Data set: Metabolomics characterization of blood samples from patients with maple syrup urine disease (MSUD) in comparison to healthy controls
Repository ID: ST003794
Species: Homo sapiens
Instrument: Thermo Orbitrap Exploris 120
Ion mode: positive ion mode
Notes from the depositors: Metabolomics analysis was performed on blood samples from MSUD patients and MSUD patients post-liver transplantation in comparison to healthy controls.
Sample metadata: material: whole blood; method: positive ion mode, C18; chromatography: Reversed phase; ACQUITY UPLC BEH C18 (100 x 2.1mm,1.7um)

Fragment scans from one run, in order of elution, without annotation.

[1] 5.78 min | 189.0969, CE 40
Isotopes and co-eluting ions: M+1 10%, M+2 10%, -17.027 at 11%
**above 50% of base peak** 68.9826, 86.9930, 105.0033
**15-50%** 147.0499
**4-15%** 69.9834, 87.9937, 106.0042, 123.0138, 129.0399, 148.0514, 165.0605

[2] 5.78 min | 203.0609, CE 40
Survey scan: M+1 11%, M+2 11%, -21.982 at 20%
**above 50% of base peak** 78.9616, 119.9877
**15-50%** 60.9511, 101.9774, 137.9983, 139.0187, 157.0324, 192.9865
**4-15%** 58.9984, 96.9722, 99.0301, 117.0402, 120.9884, 162.0349, 164.9913, 174.9774, 180.0451, 180.9597

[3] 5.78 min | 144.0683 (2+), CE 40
**above 50% of base peak** 60.9959, 117.0396, 122.0574, 131.0626
**15-50%** 68.9828, 84.0116, 85.0147, 86.9931, 102.0225, 103.0242, 119.0374, 120.9886, 121.9856, 122.5582, 123.0564, 131.5652, 132.0614, 147.0499

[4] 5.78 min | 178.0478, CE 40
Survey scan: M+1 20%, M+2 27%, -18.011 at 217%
**above 50% of base peak** 76.9643, 117.9904
**15-50%** 58.9538, 94.9747, 99.9801, 136.0008, 137.0221, 155.0349
**4-15%** 58.9985, 77.9653, 89.0597, 97.0017, 115.0116, 117.0402, 118.9922, 119.0560, 137.0016, 160.0390

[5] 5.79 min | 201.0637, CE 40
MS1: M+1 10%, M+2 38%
**above 50% of base peak** 76.9643, 99.9801, 117.9905, 156.0383
**15-50%** 58.9538, 117.0395, 136.0008, 137.0215, 155.0429, 190.9879
**4-15%** 58.9984, 98.9775, 116.9880, 118.9922, 119.0721, 160.0383, 162.9940, 172.9776

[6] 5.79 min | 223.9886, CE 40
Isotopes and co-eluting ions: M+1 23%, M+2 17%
**above 50% of base peak** 218.9830
**15-50%** 190.9885, 200.9231, 200.9724, 219.9838
**4-15%** 68.9825, 93.0702, 98.9779, 116.9888, 126.9722, 134.9993, 144.9831, 162.9937, 172.0813, 172.9778, 191.9893, 200.0769, 201.9738

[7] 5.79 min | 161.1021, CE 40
**above 50% of base peak** 78.9615, 119.9877
**15-50%** 58.9983, 60.9511, 77.9652, 101.9772, 117.0396, 118.9918, 119.0371, 128.0189, 137.9983
**4-15%** 59.9991, 96.9720, 99.0297, 101.0264, 118.0410, 119.0558, 157.0705

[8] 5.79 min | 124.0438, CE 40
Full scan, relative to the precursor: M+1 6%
**above 50% of base peak** 83.0152, 84.0115, 101.0256, 102.0221
**15-50%** 100.0243, 119.0362, 120.0324
**4-15%** 71.0817, 82.0142, 105.0660, 106.0729, 107.0794, 117.0406

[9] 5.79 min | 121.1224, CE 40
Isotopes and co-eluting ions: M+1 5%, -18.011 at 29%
**above 50% of base peak** 65.0391, 79.0542, 85.0138, 93.0693, 103.0244, 107.0721
**15-50%** 104.0574

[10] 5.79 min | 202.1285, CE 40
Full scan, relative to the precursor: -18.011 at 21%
**above 50% of base peak** 156.0384
**15-50%** 58.9982, 78.9614, 101.9773, 117.0396, 118.9916, 119.9877
**4-15%** 60.9512, 82.0141, 99.0294, 100.0239, 117.9905, 118.0655, 119.0557, 119.0732, 137.9982, 157.0682, 192.9864

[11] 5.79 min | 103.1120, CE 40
**above 50% of base peak** 71.0295
**15-50%** 62.0243, 82.0141, 100.0244
**4-15%** 80.0351, 101.0254
**below 4%** 60.0814, 61.0848, 83.0149

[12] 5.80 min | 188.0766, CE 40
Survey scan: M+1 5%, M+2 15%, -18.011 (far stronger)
**above 50% of base peak** 68.9826, 86.9930, 105.0034
**15-50%** 147.0502
**4-15%** 110.0089, 123.0138, 128.0192, 129.0400, 146.0309, 146.0603, 165.0626
**below 4%** 100.0246, 118.0647

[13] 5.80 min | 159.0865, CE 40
**above 50% of base peak** 76.9643, 99.9801, 117.0397, 117.9905
**15-50%** 58.9539, 58.9983, 82.0141, 94.9747, 99.0293, 100.0241, 136.0007
**4-15%** 118.0410, 118.9915, 119.0559, 135.0500, 137.0222, 140.0553, 155.0323

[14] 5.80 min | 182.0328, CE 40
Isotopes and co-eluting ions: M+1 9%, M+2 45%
**above 50% of base peak** 99.9801, 100.0243, 105.0335, 117.9904
**15-50%** 58.9539, 58.9982, 82.0141, 99.0292, 113.9637, 117.0396, 119.0551, 136.0007, 140.0553
**4-15%** 118.0334, 118.9915, 141.0057, 141.9580, 142.0715

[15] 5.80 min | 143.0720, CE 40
**above 50% of base peak** 60.9511, 119.9876
**15-50%** 59.9992, 60.9957, 101.0260, 101.9774, 122.0581, 131.0624, 137.9982
**4-15%** 58.9986, 61.9519, 79.0062, 83.0156, 84.0120, 102.0222, 118.0409, 119.0372, 120.9891

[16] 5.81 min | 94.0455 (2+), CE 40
**above 50% of base peak** 62.0242, 71.0295
**15-50%** 71.5301
**4-15%** 62.5249, 63.0229, 72.0281, 82.0140, 100.0244

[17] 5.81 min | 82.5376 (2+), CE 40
**above 50% of base peak** 62.0243, 71.0295
**15-50%** 55.0547, 71.5302
**4-15%** 62.5250, 63.0230, 72.0281, 100.0245
**below 4%** 80.0349

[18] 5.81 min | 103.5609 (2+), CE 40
**above 50% of base peak** 71.0295
**15-50%** 62.0243, 71.5302, 82.0141, 100.0245
**4-15%** 62.5250, 72.0283, 80.0347, 82.5375, 83.0155, 101.0254, 118.0357
**below 4%** 60.0815, 61.0848, 63.0233, 84.0118, 102.0221

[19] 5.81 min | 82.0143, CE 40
**above 50% of base peak** 62.0243, 71.0295
**15-50%** 82.0141
**4-15%** 55.0548
**below 4%** 80.0347

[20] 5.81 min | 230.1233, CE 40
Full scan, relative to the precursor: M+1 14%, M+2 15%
**above 50% of base peak** 68.9826, 86.9929, 105.0036, 128.0191, 147.0501
**15-50%** 110.0087, 165.0606, 170.0664
**4-15%** 82.0139, 87.9936, 100.0239, 106.0042, 129.0206, 129.0395, 148.0511, 164.9919, 184.9543, 207.9709

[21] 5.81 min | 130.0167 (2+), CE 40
**above 50% of base peak** 88.1124
**15-50%** 70.9800, 84.0446, 84.0812, 88.9906, 106.0042, 107.0580, 128.0192
**4-15%** 68.9823, 69.9835, 82.0140, 86.9927, 87.9941, 89.1149, 96.0805, 98.0522, 100.0249, 107.0005

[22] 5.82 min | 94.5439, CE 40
**above 50% of base peak** 62.0243, 71.0295
**15-50%** 72.0281, 82.0141
**4-15%** 63.0229

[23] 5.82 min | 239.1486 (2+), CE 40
**above 50% of base peak** 210.1277, 239.1498
**15-50%** 59.0497, 143.0814, 172.1025, 181.1077, 192.9853, 210.6277
**4-15%** 76.9646, 89.0604, 117.0403, 151.0782, 152.0862, 155.0314, 175.0793, 211.1269, 216.0016, 303.1639

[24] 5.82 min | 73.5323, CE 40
**above 50% of base peak** 71.0295
**15-50%** 62.0243, 71.5301
**4-15%** 55.0547, 62.5249, 63.0231, 72.0282

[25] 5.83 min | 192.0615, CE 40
**above 50% of base peak** 128.0191
**15-50%** 68.9827, 82.0141, 110.0086
**4-15%** 69.9834, 70.9800, 86.9927, 88.9902, 100.0253, 107.0011, 111.0100, 129.0200, 129.0397, 146.0295, 147.0496, 170.0654, 182.9563
**below 4%** 151.0355

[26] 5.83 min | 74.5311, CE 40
**above 50% of base peak** 71.5301, 72.0282
**15-50%** 62.5251, 63.0231
**4-15%** 56.0500, 57.0337, 62.0243, 71.0293
**below 4%** 68.3270

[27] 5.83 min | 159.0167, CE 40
**above 50% of base peak** 76.9643, 99.9801, 117.0397, 117.9905
**15-50%** 58.9539, 58.9984, 82.0142, 94.9747, 99.0293, 100.0238, 136.0008
**4-15%** 118.0407, 118.9916, 119.0556, 135.0501, 137.0219, 140.0555, 155.0325

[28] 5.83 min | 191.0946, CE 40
**above 50% of base peak** 88.9904, 107.0008, 128.0191
**15-50%** 68.9826, 70.9801, 82.0143, 86.9929, 100.0241, 110.0088, 149.0228, 149.0479, 180.9597
**4-15%** 87.9939, 105.0037, 128.0404, 146.0303, 149.0748, 162.9497

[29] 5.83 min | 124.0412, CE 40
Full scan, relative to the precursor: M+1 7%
**above 50% of base peak** 83.0152, 84.0117, 101.0254, 102.0219
**15-50%** 82.0141, 100.0242, 119.0358, 120.0323, 124.0393
**4-15%** 69.0338, 79.0551, 105.0676, 106.0729, 107.0792, 117.0389

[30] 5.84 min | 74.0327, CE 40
**above 50% of base peak** 71.0295
**15-50%** 62.0243, 71.5303
**4-15%** 62.5248, 63.0230, 72.0283
**below 4%** 56.0500

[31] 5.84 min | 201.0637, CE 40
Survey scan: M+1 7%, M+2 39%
**above 50% of base peak** 76.9643, 99.9800, 117.9904, 156.0383
**15-50%** 58.9538, 117.0396, 136.0008, 137.0213, 155.0437, 190.9880
**4-15%** 58.9983, 99.0293, 100.0238, 118.9915, 119.0555, 119.0728, 160.0383, 178.0478

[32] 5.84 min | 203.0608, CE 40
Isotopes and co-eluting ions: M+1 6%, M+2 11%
**above 50% of base peak** 78.9615, 101.9772, 119.9876
**15-50%** 60.9510, 117.0397, 137.9984, 139.0189, 162.0338
**4-15%** 58.9982, 96.9716, 99.0296, 118.0406, 119.0559, 120.9887, 121.0416, 157.0323, 180.0455, 192.9867

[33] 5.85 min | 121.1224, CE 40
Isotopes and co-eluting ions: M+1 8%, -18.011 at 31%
**above 50% of base peak** 93.0696, 105.0702
**15-50%** 65.0391, 79.0549, 91.0545, 104.0578, 107.0727

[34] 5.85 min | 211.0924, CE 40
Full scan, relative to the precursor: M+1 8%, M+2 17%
**above 50% of base peak** 68.9826, 86.9930, 128.0191, 147.0502
**15-50%** 82.0143, 105.0034, 110.0089
**4-15%** 59.0495, 87.9939, 100.0250, 106.0041, 111.0110, 129.0204, 129.0404, 146.0299, 148.0511, 165.0606, 170.0661

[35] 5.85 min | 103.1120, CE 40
**above 50% of base peak** 71.0295
**15-50%** 62.0243, 82.0142, 100.0245
**4-15%** 60.0812, 61.0846, 80.0349, 101.0255

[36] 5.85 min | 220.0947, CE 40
**above 50% of base peak** 76.9643, 117.9904
**15-50%** 58.9541, 94.9749, 99.9802, 136.0001, 137.0221, 155.0317, 160.0390, 178.0480
**4-15%** 77.9655, 174.9776, 191.9891, 192.9881, 201.9743, 202.9710, 205.1594, 212.7817

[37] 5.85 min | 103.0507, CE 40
**above 50% of base peak** 71.0295
**15-50%** 62.0243, 82.0141, 100.0245
**4-15%** 60.0812, 61.0845, 80.0350, 101.0256, 103.0539
**below 4%** 83.0152

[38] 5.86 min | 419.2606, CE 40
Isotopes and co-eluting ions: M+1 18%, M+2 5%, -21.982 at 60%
**above 50% of base peak** 419.2603
**below 4%** 419.4648

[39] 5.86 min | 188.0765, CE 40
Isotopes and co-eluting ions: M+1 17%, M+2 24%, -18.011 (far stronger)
**above 50% of base peak** 68.9825, 86.9929, 105.0033
**15-50%** 147.0501
**4-15%** 110.0090, 123.0138, 128.0191, 129.0399, 146.0307, 146.0597, 165.0612
**below 4%** 88.0221, 100.0242, 118.0642

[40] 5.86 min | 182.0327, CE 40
**above 50% of base peak** 99.9802, 100.0244, 117.9904
**15-50%** 58.9538, 58.9983, 82.0141, 99.0295, 105.0336, 113.9636, 117.0397, 119.0552, 136.0008, 140.0552
**4-15%** 56.9429, 118.0335, 118.9914, 141.0061, 142.0714

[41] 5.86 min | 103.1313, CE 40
**above 50% of base peak** 71.0295
**15-50%** 62.0243, 82.0141, 100.0245, 103.1312
**4-15%** 60.0811, 61.0845, 80.0349, 101.0251
**below 4%** 83.0151

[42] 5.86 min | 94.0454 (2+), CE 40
**above 50% of base peak** 62.0243, 71.0295
**15-50%** 71.5301
**4-15%** 62.5249, 63.0230, 72.0281, 82.0141, 100.0244

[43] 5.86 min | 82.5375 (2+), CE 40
**above 50% of base peak** 62.0243, 71.0295
**15-50%** 55.0548, 71.5302
**4-15%** 62.5249, 63.0230, 72.0282, 100.0244
**below 4%** 80.0346

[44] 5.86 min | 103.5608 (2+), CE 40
**above 50% of base peak** 71.0295
**15-50%** 62.0243, 71.5303, 82.0142, 100.0245
**4-15%** 60.0813, 61.0843, 62.5250, 63.0231, 72.0283, 80.0349, 80.5357, 82.5380, 83.0151, 101.0254, 102.0221, 118.0349
**below 4%** 84.0115

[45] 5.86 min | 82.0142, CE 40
**above 50% of base peak** 62.0243, 71.0295
**15-50%** 55.0548
**4-15%** 82.0141
**below 4%** 80.0348

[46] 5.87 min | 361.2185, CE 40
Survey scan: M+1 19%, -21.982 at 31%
**above 50% of base peak** 361.2184
**below 4%** 361.4284

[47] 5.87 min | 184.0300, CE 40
**above 50% of base peak** 101.9773, 119.9876
**15-50%** 60.9510, 99.0293, 101.0257, 102.0219, 117.0395, 137.9980, 145.0342
**4-15%** 59.9993, 83.0151, 84.0114, 106.0376, 118.0408, 119.0369, 120.9890, 143.0029, 157.0708

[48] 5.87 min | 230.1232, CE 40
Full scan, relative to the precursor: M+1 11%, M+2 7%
**above 50% of base peak** 86.9929, 105.0030, 147.0497
**15-50%** 68.9827, 110.0087, 128.0190, 170.0650
**4-15%** 82.0138, 87.9941, 88.0759, 100.0245, 129.0200, 129.0398, 148.0510, 164.9910, 165.0602, 183.9588, 215.1409

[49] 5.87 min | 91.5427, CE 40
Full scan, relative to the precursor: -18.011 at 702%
**above 50% of base peak** 73.0468, 82.0139
**15-50%** 62.0237, 65.0389, 71.0295
**4-15%** 62.9957, 84.0119

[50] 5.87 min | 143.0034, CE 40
**above 50% of base peak** 60.9510, 119.9875
**15-50%** 59.9991, 60.9958, 101.9772, 137.9976
**4-15%** 58.0658, 58.9985, 61.9519, 83.0152, 84.0121, 98.0609, 101.0261, 102.0225, 118.0413, 119.0378, 120.9889, 122.0578

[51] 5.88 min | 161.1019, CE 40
**above 50% of base peak** 58.9983, 60.9510, 78.9615, 101.9771, 119.9876
**15-50%** 77.9652, 117.0397, 118.9917, 119.0368, 119.0553, 128.0187, 133.0650, 137.9980
**4-15%** 59.9990, 77.0086, 96.9721, 99.0295, 157.0704

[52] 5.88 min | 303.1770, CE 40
**above 50% of base peak** 303.1762
**15-50%** 200.9724, 218.9831
**4-15%** 172.9783, 190.9881, 219.9848, 237.9707, 261.0310
**below 4%** 98.9777, 144.9828, 154.9671, 162.9922, 182.9625, 191.9877, 192.9849, 201.9739, 243.0196, 262.0290

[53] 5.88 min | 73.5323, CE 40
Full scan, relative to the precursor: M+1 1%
**above 50% of base peak** 71.0295
**15-50%** 62.0243, 71.5301
**4-15%** 55.0547, 56.0499, 62.5249, 72.0282
**below 4%** 63.0233

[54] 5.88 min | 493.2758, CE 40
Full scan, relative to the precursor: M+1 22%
**above 50% of base peak** 493.2768
**4-15%** 73.0288, 89.0598
**below 4%** 70.0645, 80.0554, 239.2280, 303.0307

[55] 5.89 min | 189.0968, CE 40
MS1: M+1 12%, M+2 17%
**above 50% of base peak** 68.9826, 86.9930, 105.0034
**15-50%** 147.0499
**4-15%** 69.9833, 87.9938, 106.0042, 123.0139, 129.0403, 148.0510, 165.0610

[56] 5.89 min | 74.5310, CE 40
**above 50% of base peak** 71.5301, 72.0281
**15-50%** 56.0500, 62.5245, 63.0229
**4-15%** 57.0345, 58.0297, 59.4642, 71.0296

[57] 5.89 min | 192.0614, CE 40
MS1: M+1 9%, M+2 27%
**above 50% of base peak** 128.0191
**15-50%** 68.9824, 82.0141, 86.9931, 110.0088
**4-15%** 69.9834, 100.0244, 107.0011, 111.0099, 129.0205, 146.0300, 170.0663, 182.9558
**below 4%** 70.9803, 88.9901, 90.9038, 147.0507, 151.0340

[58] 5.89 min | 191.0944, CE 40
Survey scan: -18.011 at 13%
**above 50% of base peak** 88.9905, 107.0007, 128.0191
**15-50%** 68.9825, 70.9801, 82.0139, 86.9928, 110.0088, 149.0228, 149.0484
**4-15%** 100.0242, 125.0111, 146.0280, 149.0746, 151.0348, 167.0587, 180.9594
**below 4%** 181.9634

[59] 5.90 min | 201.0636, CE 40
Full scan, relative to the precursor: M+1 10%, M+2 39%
**above 50% of base peak** 76.9643, 99.9800, 117.9905, 156.0384
**15-50%** 58.9538, 58.9983, 117.0396, 136.0006, 137.0215, 155.0436
**4-15%** 94.9747, 99.0295, 118.9916, 119.0552, 157.0711, 160.0376, 178.0482, 190.9884

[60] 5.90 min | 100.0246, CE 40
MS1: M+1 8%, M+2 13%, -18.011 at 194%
**above 50% of base peak** 58.9539
**4-15%** 55.0548, 58.0295, 58.9987, 59.9547, 82.0143, 100.0242
**below 4%** 59.0503
